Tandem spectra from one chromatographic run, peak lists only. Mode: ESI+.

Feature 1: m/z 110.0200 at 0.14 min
strong (>30%): 87.0040
medium (5-30%): 69.9343 72.9373 77.9989 88.0042 96.0088

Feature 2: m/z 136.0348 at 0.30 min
strong (>30%): 122.0190 84.9597 113.0188 136.0348
medium (5-30%): 99.0032 55.9348 76.9331 94.8995 117.9592 97.0075 72.9373 90.9475 102.9702 56.9651

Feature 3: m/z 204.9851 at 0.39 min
strong (>30%): 183.0060 181.0102
medium (5-30%): 166.9458 186.9357 184.9558 184.9845 182.9896 180.9610 168.9250 164.9520 173.0226 187.9665
weak (<5%): 186.9085 182.0120

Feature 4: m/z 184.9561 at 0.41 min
strong (>30%): 184.9560 166.9456 84.9596
weak (<5%): 168.9262 171.0137

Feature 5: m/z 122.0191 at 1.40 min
strong (>30%): 122.0191
medium (5-30%): 97.0075 84.9597 78.9970
weak (<5%): 99.0033 62.9293 100.0243 79.0180 60.9867 120.0239 104.0088

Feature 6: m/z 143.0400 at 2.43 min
strong (>30%): 120.0234 84.9597
medium (5-30%): 97.0075 118.9673 102.0128 120.9649 78.9971 102.9702 100.0755
weak (<5%): 72.0809 59.9306

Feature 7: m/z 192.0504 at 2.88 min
strong (>30%): 169.0347
medium (5-30%): 151.0241 169.0520 168.0557 170.0346 171.0317 151.0414
weak (<5%): 150.0444 167.0557

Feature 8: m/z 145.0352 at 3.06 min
strong (>30%): 122.0192 121.9661
medium (5-30%): 84.9598 97.0076 62.9294
weak (<5%): 120.9650 104.0086

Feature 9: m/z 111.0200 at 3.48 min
strong (>30%): 70.9580 88.0042 88.9683 97.0095 69.9341 70.9421
medium (5-30%): 87.0040 88.9524 89.0020 55.9347 68.9627 98.0071

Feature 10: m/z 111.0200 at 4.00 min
strong (>30%): 70.9581 88.0042 88.9683 97.0094 69.9342
medium (5-30%): 87.0039 70.9420 88.9522 55.9348 89.0020 98.0071

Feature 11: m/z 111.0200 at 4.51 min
strong (>30%): 70.9581 88.0042 87.0040 97.0093 88.9684 70.9420
medium (5-30%): 69.9342 89.0017 88.9524 55.9348 77.9989 98.0072

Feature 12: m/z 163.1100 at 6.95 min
strong (>30%): 113.9635 163.1116 100.0243 131.9738 140.9723 72.9373
medium (5-30%): 121.9569 123.0804 118.0350 80.9303 90.9475 82.0138 135.0801 139.9675

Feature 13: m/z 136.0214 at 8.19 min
strong (>30%): 136.0215
weak (<5%): 94.8995 111.9682 94.0661 107.0852 81.0609 93.0695 53.9978 101.0993

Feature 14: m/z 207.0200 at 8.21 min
strong (>30%): 115.9640
medium (5-30%): 133.9745 184.0012 165.9907 116.9718
weak (<5%): 156.9904

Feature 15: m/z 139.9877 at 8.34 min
strong (>30%): 116.9718
medium (5-30%): 57.9352 98.9612
weak (<5%): 139.9876 74.0966

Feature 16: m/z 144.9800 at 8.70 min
strong (>30%): 121.9660
medium (5-30%): 62.9294 103.9554

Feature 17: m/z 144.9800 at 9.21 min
strong (>30%): 121.9660
medium (5-30%): 62.9294 103.9554
weak (<5%): 144.9819

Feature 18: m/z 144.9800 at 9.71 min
strong (>30%): 121.9660
medium (5-30%): 62.9294 103.9555
weak (<5%): 144.9819

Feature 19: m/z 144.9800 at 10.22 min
strong (>30%): 121.9660
medium (5-30%): 62.9294 103.9554
weak (<5%): 144.9819

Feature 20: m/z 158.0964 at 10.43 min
strong (>30%): 158.0963
medium (5-30%): 90.9764
weak (<5%): 117.9595 120.9207 65.9312

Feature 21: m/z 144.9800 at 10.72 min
strong (>30%): 121.9660
medium (5-30%): 62.9294 103.9554

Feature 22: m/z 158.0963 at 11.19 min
strong (>30%): 158.0961 90.9765

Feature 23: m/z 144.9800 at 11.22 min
strong (>30%): 121.9659
medium (5-30%): 62.9293 103.9554 144.9820

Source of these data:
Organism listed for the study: Mus musculus
Instrument: Q Exactive
Method: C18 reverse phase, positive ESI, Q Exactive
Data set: ABX 3D Mouse Plates 17-21
